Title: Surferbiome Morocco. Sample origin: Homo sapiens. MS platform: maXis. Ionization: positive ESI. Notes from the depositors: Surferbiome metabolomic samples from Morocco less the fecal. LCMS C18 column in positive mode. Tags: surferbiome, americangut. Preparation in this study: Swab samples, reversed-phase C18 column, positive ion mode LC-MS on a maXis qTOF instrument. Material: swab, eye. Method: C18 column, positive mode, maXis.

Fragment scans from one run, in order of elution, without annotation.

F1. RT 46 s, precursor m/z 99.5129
87.0047|100
96.0107|28
77.9995|14
97.0113|14
88.0054|7
79.9985|4
79.0000|3
98.0070|3
82.9973|3
88.9989|3
90.9473|3
90.0079|2
92.0107|2

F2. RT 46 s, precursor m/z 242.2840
242.2842|100
224.1230|13
172.9924|12
206.9708|12
105.0356|11
177.1297|11
105.0755|11
223.0411|11
201.9707|11
201.0310|10
220.9854|10
178.9760|10
155.0685|9
180.0387|9
232.9036|9
193.0533|9
229.9490|9
140.0423|9
176.0414|9
187.0271|8
212.0205|8
148.1382|7
206.8622|7
198.0991|7
182.1280|7
181.0832|7
171.0187|6
184.0998|6
218.8657|6
225.0913|6
218.8216|5

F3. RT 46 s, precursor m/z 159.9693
141.9604|100
159.9714|62
113.9657|43
131.9761|33
97.9718|31
142.9610|20
148.9719|16
100.9441|16
95.0483|13
130.9679|13
137.9680|12
114.0886|11
118.9531|10
142.0585|10
74.9536|10
96.9689|10
102.9488|10
125.0592|10
147.9568|9
112.9575|9
141.0937|9
136.9588|9
114.0292|8
137.0239|8
98.9977|8
113.0611|8
117.9794|8
127.0569|8
156.9693|8
126.9717|8
89.9373|8
129.9572|8
102.8661|8
146.9694|8
114.9630|8
97.0256|7

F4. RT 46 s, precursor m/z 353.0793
318.8706|100
203.0599|94
265.0192|89
339.9755|89
171.0759|84
333.8853|83
155.0127|81
233.9910|81
255.0031|81
266.0558|81
351.1712|81
276.9135|80
238.9924|77
273.9771|77
303.1862|77
235.9443|76
237.0293|74
219.0010|71
169.0305|70
328.9057|70
120.0767|67
182.9552|64
178.0676|63
195.0749|63
225.1092|63
293.0439|63
204.9822|60
296.0291|60
223.0678|59
265.0904|57
329.9973|57
101.1154|54
312.9982|54
327.1595|53
284.0381|51
285.0240|51

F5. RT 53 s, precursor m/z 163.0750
163.0736|100
105.0338|54
106.9955|37
147.0632|32
145.0475|29
140.0085|29
139.9856|28
77.0191|27
106.0455|26
126.0190|25
127.0410|25
134.0521|24
98.1055|24
121.9704|22

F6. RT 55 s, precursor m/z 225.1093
225.1098|100
209.1467|35
183.0597|29
88.0421|27
178.0618|26
149.1291|25
123.0816|24
127.1126|24
192.8568|24
85.0261|23
149.0587|23
201.0080|22
179.0261|21
111.0889|21
161.0953|21
189.1232|21
181.1229|21
121.0653|20
142.9814|20
101.0612|19
131.9771|19
168.0443|19
167.0690|19
163.0694|18
207.1380|18
93.0699|17
208.0930|17
165.0504|15
109.0658|13
169.0534|12
178.0035|11
88.9472|7
163.1100|7
205.0301|7

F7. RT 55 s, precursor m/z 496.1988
337.1042|100
185.0811|36
338.1100|34
281.0988|16
305.0611|14
285.1609|13
180.0783|12
367.0648|11
334.8260|11
365.1477|11
296.9595|11
149.0636|11
264.0970|11
320.1277|11
170.0915|10
294.1945|10
170.0604|10
183.1296|10
183.0946|9
291.1236|9
347.1200|9
209.1410|9
324.1918|9
303.0021|9
97.0313|9
123.0463|8
155.0752|8
295.1090|8
325.1769|8
275.1920|8
262.0978|8
150.0652|8
209.0720|8
157.0885|7
336.2490|7
153.0509|7

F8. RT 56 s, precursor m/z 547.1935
337.1045|100
338.1095|13
233.0783|12
315.1216|6
204.9959|6
259.0847|5
338.1653|5
372.0251|5
458.1791|5
183.1511|5
439.2390|5
407.0497|5
258.9852|5
146.0595|4
207.1019|4
273.0691|4
133.9737|4
183.1108|4
220.0608|4
234.0756|4
336.3264|4
338.2102|4
368.1396|4
502.3474|4
277.1411|4
293.0771|4
457.1627|4
288.2003|3
412.0342|3
260.9693|3
289.1663|3
347.0043|3
365.1331|3
295.0100|3
336.9939|3
359.1289|3

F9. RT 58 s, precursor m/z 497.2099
337.1031|100
185.0826|80
338.1084|31
203.0738|16
154.9433|16
401.1280|15
414.0913|15
247.0838|15
294.1143|15
337.1476|15
153.0576|15
256.0507|15
444.1110|14
354.0952|14
154.9977|13
251.0651|13
311.1593|13
317.1209|13
115.0396|12
150.0825|12
322.1089|12
193.0089|12
251.0966|12
230.0543|12
233.0733|12
365.1555|12
131.0039|11
146.0525|11
258.9856|11
315.2068|11
234.0911|11
260.1579|11
263.0898|11
286.1323|11
273.1089|11
275.0902|11

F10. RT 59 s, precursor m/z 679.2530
365.1331|100
337.1036|50
366.1411|45
363.1911|18
206.1480|17
107.9664|16
244.0995|15
469.0179|15
447.0195|14
331.1629|14
213.0493|14
364.1843|13
370.9876|13
380.1527|13
422.1157|13
365.1880|13
292.9486|12
492.5544|12
505.0391|12
547.1022|12
485.0914|12
206.9794|12
334.9651|12
484.0149|11
367.1438|11
350.1265|11
419.1761|11
426.0868|11
527.1490|11
337.1699|10
459.0359|10
332.0390|10
585.1595|10
219.0098|10
413.0810|9
450.0972|9

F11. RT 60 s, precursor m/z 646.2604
149.0595|100
315.1220|44
150.0627|29
332.1498|21
337.1059|17
78.9450|14
263.9975|12
297.0732|11
267.0652|11
497.0870|11
269.0930|10
341.0381|10
488.5916|10
535.1299|10
437.1385|10
349.0189|10
553.2759|9
95.0095|9
415.0753|9
314.2635|8
325.3569|8
433.9605|8
455.6858|8
333.1411|8
252.9462|7
513.9505|7
416.7821|7
329.1473|7
333.2028|7
387.1262|7
400.0739|7
313.0507|7
315.2635|7
317.1335|6
297.7726|6
340.1624|6

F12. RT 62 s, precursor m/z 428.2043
114.0922|100
149.0601|75
115.0994|47
224.1229|33
218.1485|32
396.2854|29
187.0569|28
233.0855|27
183.1056|26
297.0320|26
226.9981|25
163.0798|25
285.0909|25
204.0184|24
314.2758|23
267.1628|23
331.0867|23
101.0714|22
379.8580|22
197.1070|22
269.1502|21
181.0403|21
299.2838|20
331.1663|20
227.1089|19
176.1415|19
226.1102|19
261.1079|18
336.2614|18
225.0584|17
251.0872|17
221.0916|16
133.0483|16
253.0188|15
268.1805|15
201.0703|14

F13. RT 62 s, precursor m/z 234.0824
234.0788|100
195.0637|57
205.0476|55
157.0862|50
139.0723|45
112.0845|43
91.9554|41
221.0710|41
207.0536|40
181.1178|39
217.1028|39
231.0414|39
173.0969|37
165.0838|35
95.0501|32
169.0485|30
192.0932|30
180.9627|27
105.0856|23
181.0857|16
199.0851|8

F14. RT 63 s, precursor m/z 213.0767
213.0743|100
150.0636|65
151.0701|60
105.0330|50
177.0913|49
195.1024|42
177.0573|41
196.0689|36
135.0511|35
153.0568|35
150.0264|35
168.9786|35
93.0720|32
149.0593|32
171.1017|31
165.0569|30
173.1595|30
166.0839|29
125.0635|29
106.0353|28
167.0708|28
129.0972|28
82.0680|27
113.0969|26
169.0639|26
169.0820|26
109.1009|25
197.1108|25
149.0783|25
179.1127|25
106.9277|24
196.1368|24
110.0343|24
110.1022|24
113.0229|24
194.1207|23

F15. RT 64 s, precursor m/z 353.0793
353.0763|100
233.0792|91
111.0764|90
142.0844|84
181.0808|84
201.0955|84
218.8330|84
351.2035|84
345.1149|82
277.1480|81
183.0980|79
123.0464|76
152.0934|76
125.0568|73
165.1245|72
261.1302|69
137.0796|67
151.0948|67
284.0611|64
208.0616|63
223.0941|57
337.0306|54
265.0122|52
333.2458|52
239.1395|51
209.1354|48
351.1904|46
255.9901|37
294.2118|36
187.0404|34
249.0436|18

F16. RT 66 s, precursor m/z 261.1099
227.0967|100
132.1119|96
251.0901|96
255.9997|92
153.0929|91
180.0918|89
235.0805|89
183.1028|86
226.1301|86
98.0937|81
207.1438|80
244.1332|80
127.0791|78
221.0826|78
228.1765|78
110.0667|73
133.1009|73
207.0992|70
165.0939|69
187.1030|69
206.1591|69
225.1417|68
170.0890|64
243.0566|62
251.0397|62
179.1034|61
143.1040|59
167.1101|55
245.8072|55
227.1506|54
231.9940|53
244.1115|50
215.0646|47
243.0349|47
243.1713|43
189.0988|31

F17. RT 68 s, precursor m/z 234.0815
219.1153|100
199.1012|81
192.0406|78
209.0980|72
218.0074|71
164.9917|61
118.0894|59
159.1032|59
218.1395|57
156.0860|56
167.0742|51
197.1039|50
219.0800|49
137.0819|43
155.1115|43
162.0885|43
195.0103|43
215.0820|41
217.0574|41
138.1032|40
143.0480|36
216.0160|27
200.9912|12

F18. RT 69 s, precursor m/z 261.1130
261.1121|100
132.1005|51
243.1681|40
185.0042|40
169.0664|39
203.2068|37
217.0662|36
227.1375|35
243.0410|31
147.0776|31
233.0701|31
207.1367|30
133.1031|29
125.0279|29
242.0936|29
86.0963|28
167.1102|27
197.0146|27
249.0812|27
139.0815|27
107.0469|26
227.1685|26
245.1250|25
225.1058|25
215.1462|23
113.1391|22
149.0928|21
181.0828|21
217.1072|20
109.0617|20
243.1123|20
111.0387|18
242.1864|17
183.1055|15
245.1748|15
214.1472|14

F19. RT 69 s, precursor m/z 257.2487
239.1548|100
117.1171|49
129.0701|46
234.0605|45
114.0963|43
133.0815|40
192.0681|39
163.0768|38
116.8891|37
127.0701|37
240.1735|37
92.0811|36
101.0593|36
107.0386|35
168.1346|35
222.1094|34
183.1378|33
205.1270|32
257.2465|31
149.1097|30
238.2273|30
239.0905|30
99.0865|29
228.0503|29
105.0427|28
200.1719|28
205.0445|28
220.2173|28
240.1304|28
180.1424|23
201.2336|16
149.8510|11
201.9619|8
197.0816|4

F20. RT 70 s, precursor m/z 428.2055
114.0928|100
149.0578|43
226.1061|42
211.0920|34
235.0836|33
99.9214|33
163.0948|30
253.1102|30
159.1007|26
360.1546|25
115.0950|25
213.0983|25
256.0283|25
296.9871|25
227.1266|23
191.1738|23
315.1959|23
411.1230|23
213.2695|22
295.0717|21
201.0504|21
265.1390|21
96.0781|20
225.1079|20
311.9678|20
277.0950|20
250.0045|19
227.0967|18
232.9032|18
255.0908|18
323.0584|18
315.1218|17
229.0361|16
314.2755|16
327.0115|16
343.0314|15

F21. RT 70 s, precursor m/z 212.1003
149.0599|100
105.0327|29
150.0638|22
167.0640|15
182.0525|9
148.9739|8
153.0911|8
195.0663|8
196.1423|7
87.1027|7
134.1096|7
195.1207|7
162.0126|6
114.0930|6
177.0474|6
162.0480|6
126.0391|6
125.0635|6
151.0337|6
110.0751|6
125.9881|6
118.0354|5
137.0540|5
105.0692|5
135.0443|5
191.0584|5
150.0872|5
151.0575|5
182.0874|5
199.0232|5
127.0723|5
155.1115|5
139.0792|5
150.9653|4
151.1436|4
105.8470|4

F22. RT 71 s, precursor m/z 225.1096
225.1073|100
207.1347|38
171.1300|29
127.1069|28
83.0487|27
164.0379|24
189.1614|24
159.0153|24
181.1522|24
203.0508|24
155.0717|22
151.0799|22
204.1230|22
95.0848|20
142.0984|20
105.0589|20
123.0815|19
125.0322|19
148.1160|19
114.1010|18
208.0756|18
209.1507|17
179.1058|17
162.0681|16
165.0605|16
206.1559|15
160.9892|13
125.0945|12
133.0961|11
208.0154|11
127.1394|10
99.0765|9
141.9563|9
209.0891|9
211.1841|7
80.0206|2

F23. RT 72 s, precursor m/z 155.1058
111.0448|100
137.0621|94
155.1080|92
111.0867|86
93.0661|85
137.1003|85
99.0409|75
126.0568|74
97.0626|72
118.9723|72
137.0247|68
98.0542|57
123.0462|57
102.9949|9

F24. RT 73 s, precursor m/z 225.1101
225.1105|100
125.0968|47
207.1402|44
203.0708|43
123.0992|39
165.0493|34
111.0428|33
147.1186|31
159.9744|31
209.1554|31
100.0505|30
112.0843|30
183.1135|30
195.0606|30
181.1202|27
191.0583|27
195.9946|27
123.0816|26
87.0433|26
152.0762|25
173.1332|25
209.0835|25
105.0386|24
153.0898|23
141.9540|22
184.9663|22
206.0362|22
177.9611|20
145.1001|20
161.8506|19
207.0791|19
189.1369|16
209.1199|15

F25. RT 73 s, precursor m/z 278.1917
105.0712|100
131.0674|74
233.1214|68
185.0798|67
155.0793|64
218.1130|57
221.0352|57
181.0721|54
192.0901|54
268.0759|54
203.0869|52
179.0820|49
251.0428|49
190.1087|47
207.1392|45
149.0235|44
191.0871|43
259.1131|43
235.0743|42
225.1535|40
183.1216|39
215.9458|36
222.9901|36
251.0742|35
243.1588|34
178.0778|33
254.9986|31
130.0203|29
241.1511|22
268.1768|12

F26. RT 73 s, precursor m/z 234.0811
101.0572|100
203.0963|66
91.0519|63
168.8700|62
196.0948|58
217.1500|54
197.8610|50
139.1026|48
201.1039|48
216.0802|47
97.0646|46
141.0247|44
193.9544|42
215.0936|42
215.1403|40
143.0765|39
217.1042|38
147.0679|37
190.0101|36
125.0946|35
227.9632|35
181.0908|31
207.1334|29
155.0991|28
171.0652|26
218.1100|26
126.0971|23
178.0937|17
199.1045|15
215.1169|11
137.0749|10

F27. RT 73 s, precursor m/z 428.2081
149.0671|100
114.0909|98
225.1098|68
345.0630|60
225.0282|55
114.0565|54
132.1027|51
171.0080|50
220.1494|50
412.2603|50
115.0933|49
95.0849|48
239.0933|47
227.0307|45
233.0744|44
350.1704|42
212.0982|41
223.0970|41
203.1274|40
269.1348|40
174.0237|38
111.1120|37
314.2683|37
411.1269|37
240.0995|37
233.9844|36
391.1018|34
246.9741|34
267.0191|33
255.2113|31
131.8515|31
231.1287|31
275.1657|31
205.0757|30
265.1513|30
307.3152|28

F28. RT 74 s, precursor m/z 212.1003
149.0605|100
105.0343|39
150.0625|17
195.0980|9
193.0881|8
151.0411|8
123.1237|7
114.0949|7
107.0902|7
195.0624|7
109.0597|7
193.2051|6
154.0563|6
169.0892|6
125.9953|6
121.0698|5
93.0682|5
151.1047|5
165.0634|5
198.0011|5
175.1561|5
212.0973|5
99.1242|5
144.0010|5
150.0338|5
159.0983|5
100.0765|5
195.1192|5
84.9602|5
107.0244|4
185.1207|4
151.1780|4
125.9812|4
125.9866|4
133.0872|4
170.1151|4

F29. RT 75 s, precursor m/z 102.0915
88.0236|100
102.0945|59
79.0179|50
84.9602|44
97.0287|38

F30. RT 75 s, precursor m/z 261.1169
261.1205|100
225.1061|45
169.0821|41
209.1202|37
161.1283|30
191.1492|29
225.0136|28
240.0352|27
188.1243|26
145.0596|25
227.0999|25
199.0599|24
117.0677|24
207.1712|24
127.0769|23
121.0961|23
191.1080|22
100.0487|22
244.1117|21
143.1100|21
225.1513|20
259.1009|20
244.0838|19
101.0603|19
222.9726|18
149.1026|18
105.0327|18
213.1188|18
125.0658|17
147.0802|16
245.1313|16
243.0568|15
207.1423|14
175.0351|14
219.9551|14
245.0911|14
